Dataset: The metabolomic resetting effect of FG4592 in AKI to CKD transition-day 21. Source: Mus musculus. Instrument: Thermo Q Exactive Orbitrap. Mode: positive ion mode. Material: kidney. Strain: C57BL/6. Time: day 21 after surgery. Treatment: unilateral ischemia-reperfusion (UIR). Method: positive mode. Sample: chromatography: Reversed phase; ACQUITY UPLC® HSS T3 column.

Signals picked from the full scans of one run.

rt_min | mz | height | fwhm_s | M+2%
1.94 | 200.1 | 1.1e6 | 9 | -
1.94 | 201.1 | 1.0e6 | 6 | -
1.94 | 341.1 | 1.0e6 | 10 | -
1.94 | 230.1 | 6.8e5 | 10 | -
1.94 | 107.1 | 5.7e5 | 6 | -
1.94 | 242.6 | 4.8e5 | 6 | -
1.94 | 199.2 | 4.4e5 | 12 | -
1.94 | 153.1 | 4.2e5 | 12 | -
1.94 | 148.1 | 4.0e5 | 6 | -
1.94 | 201.0 | 3.8e5 | 17 | -
1.94 | 211.1 | 2.9e5 | 9 | -
1.94 | 100.1 | 2.4e5 | 13 | -
1.94 | 392.3 | 2.4e5 | 12 | -
1.94 | 341.1 | 2.1e5 | 6 | -
1.94 | 109.1 | 2.0e5 | 25 | -
1.97 | 176.0 | 3.6e6 | 4 | -
1.97 | 128.1 | 2.4e6 | 23 | -
1.97 | 172.1 | 2.0e6 | 7 | -
1.97 | 256.1 | 1.9e6 | 6 | -
1.97 | 190.1 | 1.7e6 | 7 | -
1.97 | 174.1 | 1.6e6 | 6 | -
1.97 | 190.1 | 1.3e6 | 6 | -
1.97 | 231.1 | 1.2e6 | 6 | -
1.97 | 428.1 | 1.1e6 | 15 | -
1.97 | 252.1 | 1.1e6 | 7 | -
1.97 | 169.1 | 8.2e5 | 12 | -
1.97 | 188.1 | 7.8e5 | 7 | -
1.97 | 218.1 | 5.5e5 | 9 | -
1.97 | 167.1 | 4.3e5 | 25 | -
1.97 | 217.1 | 2.5e5 | 16 | -
1.97 | 334.1 | 2.4e5 | 7 | -
1.97 | 222.1 | 2.3e5 | 6 | -
1.99 | 148.1 | 4.0e6 | 7 | -
1.99 | 244.1 | 3.8e6 | 6 | -
1.99 | 112.1 | 3.4e6 | 6 | -
1.99 | 127.0 | 2.9e6 | 6 | -
1.99 | 137.0 | 2.5e6 | 6 | -
1.99 | 283.1 | 2.4e6 | 4 | -
1.99 | 233.1 | 1.7e6 | 7 | -
1.99 | 141.1 | 1.3e6 | 6 | -
1.99 | 228.1 | 7.6e5 | 6 | -
1.99 | 180.1 | 4.6e5 | 14 | -
1.99 | 180.1 | 3.3e5 | 9 | -
1.99 | 115.1 | 3.2e5 | 19 | -
1.99 | 180.1 | 2.5e5 | 6 | -
2.02 | 145.0 | 3.6e6 | 13 | -
2.02 | 114.1 | 1.8e6 | 18 | -
2.02 | 431.0 | 1.6e6 | 6 | -
2.02 | 349.1 | 1.2e6 | 8 | -
2.02 | 111.1 | 8.7e5 | 10 | -
2.02 | 307.2 | 7.5e5 | 7 | -
2.02 | 107.1 | 5.4e5 | 5 | -
2.02 | 99.1 | 4.6e5 | 31 | -
2.02 | 221.2 | 2.7e5 | 20 | -
2.02 | 352.2 | 2.2e5 | 6 | -
2.04 | 431.1 | 4.1e6 | 5 | -
2.04 | 152.1 | 3.4e6 | 6 | -
2.04 | 189.1 | 3.2e6 | 5 | -
2.04 | 219.1 | 3.0e6 | 8 | -
2.04 | 349.1 | 2.7e6 | 9 | -
2.04 | 184.1 | 2.6e6 | 9 | -
2.04 | 137.0 | 2.2e6 | 4 | -
2.04 | 222.0 | 1.5e6 | 5 | -
2.04 | 118.1 | 3.7e5 | 8 | -
2.06 | 124.0 | 4.1e6 | 6 | 29
2.06 | 226.1 | 3.9e6 | 6 | 10
2.06 | 190.1 | 3.9e6 | 4 | -
2.06 | 172.1 | 3.9e6 | 5 | -
2.06 | 102.1 | 3.5e6 | 14 | -
2.06 | 254.1 | 2.8e6 | 5 | -
2.06 | 193.1 | 2.3e6 | 9 | -
2.06 | 364.1 | 2.2e6 | 9 | -
2.06 | 159.1 | 2.1e6 | 5 | -
2.06 | 304.2 | 1.7e6 | 5 | -
2.06 | 234.1 | 1.6e6 | 5 | -
2.06 | 343.1 | 1.6e6 | 5 | -
2.06 | 126.1 | 1.6e6 | 15 | -
2.06 | 173.1 | 1.5e6 | 4 | -
2.06 | 324.1 | 1.2e6 | 5 | -
2.06 | 212.1 | 1.2e6 | 5 | -
2.06 | 307.1 | 1.2e6 | 11 | -
2.06 | 244.1 | 1.2e6 | 5 | -
2.06 | 214.1 | 9.6e5 | 6 | -
2.06 | 275.1 | 9.4e5 | 10 | -
2.06 | 161.1 | 8.7e5 | 9 | -
2.06 | 255.1 | 8.7e5 | 8 | -
2.06 | 234.1 | 7.9e5 | 4 | -
2.06 | 191.1 | 7.7e5 | 10 | -
2.06 | 308.1 | 7.6e5 | 6 | -
2.06 | 157.1 | 7.1e5 | 11 | -
2.06 | 157.1 | 4.2e5 | 6 | -
2.06 | 209.1 | 2.6e5 | 14 | -
2.06 | 210.1 | 2.2e5 | 8 | -
2.08 | 217.2 | 3.4e6 | 5 | -
2.08 | 362.1 | 3.2e6 | 4 | -
2.08 | 326.1 | 3.2e6 | 5 | -
2.08 | 229.2 | 3.1e6 | 9 | -
2.08 | 214.1 | 3.0e6 | 5 | -
2.08 | 232.1 | 2.7e6 | 4 | -
2.08 | 151.1 | 2.7e6 | 8 | -
2.08 | 245.1 | 2.7e6 | 6 | -
2.08 | 119.0 | 2.7e6 | 6 | -
2.08 | 247.1 | 2.7e6 | 5 | -
2.08 | 213.1 | 2.6e6 | 6 | -
2.08 | 313.1 | 2.4e6 | 8 | -
2.08 | 365.2 | 2.3e6 | 4 | -
2.08 | 126.1 | 2.3e6 | 4 | -
2.08 | 100.0 | 2.1e6 | 5 | -
2.08 | 271.1 | 2.1e6 | 8 | -
2.08 | 168.1 | 2.1e6 | 5 | -
2.08 | 215.1 | 2.0e6 | 8 | -
2.08 | 190.1 | 1.7e6 | 6 | -
2.08 | 154.0 | 1.7e6 | 5 | -
2.08 | 90.1 | 1.6e6 | 115 | -
2.08 | 258.1 | 1.6e6 | 4 | -
2.08 | 261.1 | 1.6e6 | 5 | -
2.08 | 232.2 | 1.4e6 | 4 | -
2.08 | 199.1 | 1.3e6 | 5 | -
2.08 | 326.0 | 1.2e6 | 6 | -
2.08 | 154.0 | 1.2e6 | 5 | -
2.08 | 143.1 | 1.1e6 | 9 | -
2.08 | 231.1 | 1.1e6 | 8 | -
2.08 | 307.1 | 1.1e6 | 11 | -
2.08 | 174.1 | 9.1e5 | 5 | -
2.08 | 142.1 | 7.7e5 | 8 | -
2.08 | 214.1 | 7.5e5 | 8 | -
2.08 | 180.1 | 6.8e5 | 5 | -
2.08 | 85.0 | 5.4e5 | 4 | -
2.08 | 201.1 | 5.1e5 | 12 | -
2.08 | 266.1 | 4.7e5 | 8 | -
2.08 | 175.1 | 4.6e5 | 6 | -
2.08 | 284.1 | 4.4e5 | 6 | -
2.08 | 141.1 | 4.3e5 | 8 | -
2.08 | 378.1 | 3.1e5 | 14 | -
2.08 | 238.1 | 3.0e5 | 10 | -
2.08 | 779.4 | 3.0e5 | 7 | -
2.08 | 195.1 | 2.7e5 | 19 | -
2.10 | 190.1 | 2.4e6 | 5 | -
2.10 | 166.1 | 2.0e6 | 6 | -
2.10 | 114.0 | 1.8e6 | 7 | -
2.10 | 327.0 | 1.4e6 | 5 | -
2.10 | 144.1 | 1.3e6 | 7 | -
2.10 | 259.1 | 1.0e6 | 5 | -
2.10 | 90.1 | 9.3e5 | 10 | -
2.12 | 176.1 | 3.1e6 | 8 | -
2.12 | 326.1 | 2.7e6 | 5 | -
2.12 | 116.1 | 2.5e6 | 12 | -
2.12 | 319.1 | 2.2e6 | 6 | -
2.12 | 121.1 | 1.5e6 | 12 | -
2.12 | 118.1 | 1.2e6 | 4 | -
2.12 | 98.1 | 4.2e5 | 47 | -
2.14 | 205.1 | 2.4e6 | 13 | -
2.14 | 194.1 | 1.7e6 | 8 | -
2.14 | 460.2 | 1.6e6 | 5 | -
2.14 | 363.1 | 1.0e6 | 5 | -
2.14 | 95.0 | 7.1e5 | 5 | -
2.14 | 111.1 | 4.0e5 | 26 | -
2.14 | 187.1 | 3.3e5 | 13 | -
2.16 | 104.1 | 2.0e6 | 34 | -
2.16 | 101.1 | 1.6e6 | 4 | -
2.16 | 114.1 | 1.4e6 | 33 | -
2.16 | 128.1 | 1.3e6 | 14 | -
2.16 | 267.1 | 9.3e5 | 7 | -
2.16 | 241.2 | 9.0e5 | 14 | -
2.16 | 114.1 | 7.4e5 | 5 | -
2.16 | 398.1 | 5.1e5 | 7 | -
2.16 | 172.1 | 4.1e5 | 20 | -
2.16 | 112.1 | 3.8e5 | 58 | -
2.16 | 223.1 | 3.7e5 | 4 | -
2.16 | 503.1 | 3.1e5 | 5 | -
2.16 | 179.1 | 2.6e5 | 25 | -
2.19 | 155.0 | 9.8e5 | 6 | -
2.19 | 151.1 | 9.2e5 | 7 | -
2.19 | 154.1 | 7.5e5 | 7 | -
2.19 | 322.1 | 6.2e5 | 7 | -
2.19 | 174.1 | 4.5e5 | 11 | -
2.19 | 133.1 | 2.0e5 | 8 | -
2.21 | 183.1 | 3.9e6 | 9 | -
2.21 | 136.1 | 2.7e6 | 7 | -
2.21 | 116.1 | 2.4e6 | 8 | -
2.21 | 171.1 | 1.9e6 | 6 | -
2.21 | 230.1 | 1.8e6 | 10 | -
2.21 | 114.1 | 1.4e6 | 6 | -
2.21 | 110.0 | 5.9e5 | 22 | -
2.21 | 203.1 | 4.5e5 | 12 | -
2.21 | 89.1 | 4.2e5 | 9 | -
2.21 | 140.1 | 3.1e5 | 9 | -
2.21 | 141.1 | 2.1e5 | 46 | -
2.23 | 155.0 | 1.1e6 | 28 | -
2.23 | 126.1 | 8.9e5 | 11 | -
2.23 | 162.1 | 4.8e5 | 6 | -
2.23 | 153.1 | 3.6e5 | 10 | -
2.23 | 156.1 | 2.4e5 | 28 | -
2.23 | 143.1 | 2.4e5 | 19 | -
2.23 | 140.0 | 2.4e5 | 16 | -
2.26 | 116.1 | 2.0e6 | 6 | -
2.26 | 234.9 | 3.7e5 | 26 | -
2.26 | 99.5 | 2.5e5 | 43 | -
2.28 | 128.1 | 1.5e6 | 10 | -
2.28 | 87.0 | 7.7e5 | 19 | -
2.28 | 106.1 | 4.8e5 | 61 | -
2.28 | 147.1 | 3.1e5 | 9 | -
2.31 | 136.1 | 2.5e6 | 13 | -
2.31 | 171.1 | 1.9e6 | 6 | -
2.31 | 130.1 | 9.3e5 | 26 | -
2.31 | 110.1 | 3.9e5 | 43 | -
2.31 | 154.0 | 3.2e5 | 48 | -
2.33 | 102.1 | 1.9e6 | 7 | -
2.33 | 158.1 | 1.2e6 | 16 | -
2.33 | 140.1 | 4.3e5 | 16 | -
2.33 | 221.1 | 3.3e5 | 28 | -
2.36 | 150.0 | 2.1e6 | 12 | -
2.36 | 194.1 | 1.3e6 | 12 | 13
2.36 | 126.1 | 9.7e5 | 90 | -
2.36 | 107.1 | 5.8e5 | 34 | -
2.38 | 127.0 | 2.8e6 | 19 | -
2.38 | 90.1 | 8.1e5 | 33 | -
2.38 | 133.0 | 6.1e5 | 6 | -
2.38 | 189.1 | 2.6e5 | 6 | -
2.40 | 324.2 | 2.8e6 | 21 | -
2.40 | 153.0 | 1.9e6 | 16 | -
2.40 | 153.1 | 4.6e5 | 10 | -
2.40 | 137.1 | 4.1e5 | 7 | -
2.40 | 207.1 | 3.9e5 | 12 | -
2.40 | 262.1 | 3.5e5 | 9 | -
2.40 | 247.1 | 3.3e5 | 13 | -
2.40 | 109.0 | 2.6e5 | 60 | -
2.40 | 103.0 | 2.3e5 | 61 | -
2.43 | 455.1 | 7.2e5 | 19 | -
2.43 | 263.1 | 5.0e5 | 7 | -
2.43 | 99.1 | 4.3e5 | 25 | -
2.43 | 237.1 | 4.0e5 | 4 | -
2.43 | 140.1 | 3.7e5 | 12 | -
2.43 | 152.1 | 3.4e5 | 6 | -
2.45 | 194.1 | 2.8e6 | 6 | -
2.45 | 140.1 | 4.1e5 | 4 | -
2.45 | 176.1 | 3.8e5 | 13 | -
2.45 | 341.0 | 3.1e5 | 10 | -
2.45 | 317.1 | 3.0e5 | 45 | -
2.45 | 445.1 | 2.2e5 | 12 | -
2.48 | 204.1 | 1.8e6 | 7 | -
2.48 | 199.2 | 1.1e6 | 35 | -
2.48 | 364.1 | 9.8e5 | 9 | -
2.48 | 182.1 | 9.7e5 | 20 | -
2.48 | 174.1 | 8.1e5 | 10 | -
2.48 | 129.0 | 8.0e5 | 196 | -
2.48 | 314.1 | 7.1e5 | 20 | -
2.48 | 301.1 | 7.0e5 | 60 | -
2.48 | 129.1 | 6.7e5 | 20 | -
2.48 | 229.2 | 6.4e5 | 6 | -
2.48 | 237.2 | 5.2e5 | 22 | -
2.48 | 169.1 | 3.5e5 | 14 | -
2.48 | 187.1 | 3.3e5 | 23 | -
2.48 | 112.1 | 2.9e5 | 60 | -
2.48 | 282.9 | 2.6e5 | 11 | -
2.48 | 211.1 | 2.2e5 | 16 | -
2.50 | 324.2 | 3.8e6 | 20 | -
2.50 | 205.1 | 2.8e6 | 10 | -
2.50 | 171.1 | 2.2e6 | 20 | -
2.50 | 150.0 | 2.2e6 | 16 | -
2.50 | 224.1 | 1.2e6 | 16 | -
2.50 | 216.1 | 1.1e6 | 6 | -
2.50 | 391.3 | 1.0e6 | 255 | -
2.50 | 127.1 | 9.6e5 | 19 | -
2.50 | 111.1 | 9.2e5 | 30 | -
2.50 | 160.0 | 8.7e5 | 22 | -
2.50 | 263.1 | 6.5e5 | 7 | -
2.50 | 147.0 | 5.1e5 | 39 | -
2.50 | 167.1 | 4.5e5 | 95 | -
2.50 | 195.1 | 4.4e5 | 10 | -
2.50 | 222.1 | 3.3e5 | 25 | -
2.50 | 168.1 | 3.0e5 | 64 | -
2.50 | 250.1 | 3.0e5 | 9 | -
2.50 | 153.1 | 2.1e5 | 13 | -
2.50 | 117.1 | 2.1e5 | 26 | -
2.50 | 608.1 | 2.1e5 | 14 | -
2.53 | 140.1 | 3.9e5 | 20 | -
2.53 | 142.1 | 3.4e5 | 20 | -
2.55 | 216.1 | 3.9e6 | 6 | -
2.55 | 151.1 | 1.6e6 | 17 | -
2.55 | 104.1 | 1.3e6 | 7 | -
2.55 | 158.1 | 6.8e5 | 17 | -
2.55 | 229.1 | 6.8e5 | 10 | -
2.55 | 166.1 | 5.6e5 | 7 | -
2.55 | 129.1 | 5.5e5 | 6 | -
2.55 | 148.0 | 4.6e5 | 9 | -
2.55 | 276.1 | 4.4e5 | 9 | -
2.55 | 179.1 | 2.6e5 | 17 | -
2.57 | 127.0 | 2.7e6 | 9 | -
2.57 | 276.1 | 2.0e6 | 19 | -
2.57 | 127.1 | 9.6e5 | 6 | -
2.57 | 87.1 | 4.6e5 | 6 | -
2.57 | 203.1 | 3.1e5 | 20 | -
2.57 | 349.1 | 2.8e5 | 10 | -
2.60 | 167.0 | 3.1e5 | 40 | -
2.60 | 313.1 | 2.2e5 | 6 | -
2.62 | 200.1 | 4.5e5 | 9 | -
2.62 | 172.1 | 2.1e5 | 6 | -
2.65 | 144.1 | 1.2e6 | 10 | -
2.65 | 153.0 | 9.6e5 | 6 | -
2.65 | 100.0 | 5.9e5 | 72 | -
2.65 | 200.1 | 5.2e5 | 13 | -
2.65 | 120.1 | 4.3e5 | 10 | -
2.65 | 112.1 | 3.0e5 | 58 | -
2.67 | 145.0 | 3.0e6 | 32 | -
2.67 | 410.3 | 2.2e6 | 11 | -
2.67 | 114.1 | 1.2e6 | 21 | -
2.67 | 229.1 | 8.2e5 | 7 | -
2.67 | 219.1 | 7.0e5 | 6 | -
2.67 | 133.1 | 4.6e5 | 9 | -
2.67 | 231.2 | 4.5e5 | 11 | -
2.67 | 99.0 | 3.7e5 | 30 | -
2.67 | 128.0 | 3.1e5 | 37 | -
2.67 | 115.1 | 2.7e5 | 11 | -
2.67 | 101.1 | 2.2e5 | 19 | -
2.67 | 163.1 | 2.0e5 | 19 | -
2.69 | 114.1 | 7.3e5 | 12 | -
2.69 | 294.1 | 4.9e5 | 6 | -
2.69 | 123.0 | 4.2e5 | 51 | -
2.69 | 221.1 | 3.7e5 | 22 | -
2.69 | 117.1 | 2.9e5 | 12 | -
2.69 | 140.0 | 2.6e5 | 27 | -
2.69 | 174.1 | 2.6e5 | 65 | -
2.72 | 169.0 | 2.2e6 | 7 | -
2.72 | 102.1 | 1.7e6 | 17 | -
2.72 | 150.1 | 1.4e6 | 13 | -
2.72 | 187.1 | 3.0e5 | 6 | -
2.72 | 205.1 | 2.4e5 | 10 | -
2.74 | 268.1 | 1.1e6 | 12 | -
2.74 | 237.1 | 4.4e5 | 10 | -
2.74 | 133.1 | 3.0e5 | 8 | -
2.74 | 98.1 | 2.7e5 | 13 | -
2.74 | 204.1 | 2.6e5 | 60 | -
2.76 | 107.1 | 5.3e5 | 32 | -
2.76 | 180.1 | 5.0e5 | 194 | -
2.76 | 153.1 | 4.3e5 | 16 | -
2.76 | 135.0 | 2.1e5 | 35 | -
2.76 | 184.1 | 2.0e5 | 16 | -
2.79 | 138.0 | 9.0e5 | 6 | -
2.79 | 152.1 | 7.5e5 | 6 | -
2.79 | 215.1 | 5.1e5 | 6 | -
2.79 | 215.0 | 3.9e5 | 9 | -
2.79 | 288.0 | 3.1e5 | 7 | -
2.79 | 222.1 | 3.0e5 | 13 | -
2.81 | 116.1 | 1.9e6 | 9 | -
2.81 | 128.1 | 1.4e6 | 35 | -
2.81 | 144.1 | 1.3e6 | 6 | -
2.81 | 224.1 | 1.3e6 | 17 | -
2.81 | 144.1 | 1.1e6 | 13 | -
2.81 | 229.2 | 1.0e6 | 11 | -
2.81 | 111.1 | 8.4e5 | 11 | -
2.81 | 130.1 | 7.5e5 | 15 | -
2.81 | 210.1 | 7.2e5 | 7 | -
2.81 | 146.1 | 5.3e5 | 187 | -
2.81 | 129.0 | 3.9e5 | 10 | -
2.81 | 221.2 | 3.1e5 | 19 | -
2.81 | 217.2 | 2.6e5 | 35 | -
2.81 | 179.1 | 2.4e5 | 31 | -
2.81 | 162.1 | 2.1e5 | 5 | -
2.84 | 102.1 | 2.0e6 | 21 | -
2.84 | 156.0 | 6.6e5 | 22 | -
2.84 | 159.0 | 5.2e5 | 7 | -
2.84 | 166.1 | 4.9e5 | 45 | -
2.84 | 221.1 | 4.6e5 | 6 | -
2.84 | 119.0 | 4.1e5 | 8 | -
2.84 | 125.1 | 3.7e5 | 36 | -
2.84 | 172.2 | 2.7e5 | 47 | -
2.84 | 170.1 | 2.5e5 | 64 | -
2.84 | 122.1 | 2.2e5 | 54 | -
2.84 | 122.1 | 2.0e5 | 58 | -
2.86 | 273.1 | 3.4e6 | 8 | -
2.86 | 152.1 | 1.4e6 | 5 | -
2.86 | 228.1 | 9.6e5 | 5 | 15
2.86 | 160.0 | 7.5e5 | 24 | -
2.86 | 159.0 | 7.1e5 | 9 | -
2.86 | 182.1 | 5.1e5 | 10 | -
2.86 | 99.1 | 5.1e5 | 27 | -
2.86 | 124.1 | 4.5e5 | 16 | -
2.86 | 121.1 | 2.7e5 | 12 | -
2.89 | 116.1 | 2.1e6 | 41 | -
2.89 | 312.1 | 1.7e6 | 10 | -
2.89 | 239.1 | 1.5e6 | 8 | -
2.89 | 107.0 | 5.9e5 | 279 | -
2.89 | 160.1 | 4.4e5 | 12 | -
2.89 | 153.1 | 4.4e5 | 8 | -
2.89 | 294.1 | 4.4e5 | 15 | -
2.89 | 282.1 | 2.3e5 | 5 | -
2.91 | 228.1 | 2.4e6 | 6 | 6
2.91 | 294.1 | 2.2e6 | 15 | -
2.91 | 152.1 | 1.8e6 | 6 | -
2.91 | 114.1 | 9.8e5 | 51 | -
2.91 | 183.0 | 6.7e5 | 9 | -
2.91 | 291.1 | 3.8e5 | 4 | -
2.91 | 156.1 | 3.0e5 | 22 | -
2.91 | 110.1 | 2.9e5 | 19 | -
2.94 | 128.1 | 1.1e6 | 11 | -
2.94 | 111.1 | 6.7e5 | 9 | -
2.94 | 274.1 | 3.3e5 | 11 | -
2.94 | 404.0 | 2.5e5 | 21 | -
2.94 | 211.1 | 2.2e5 | 32 | -
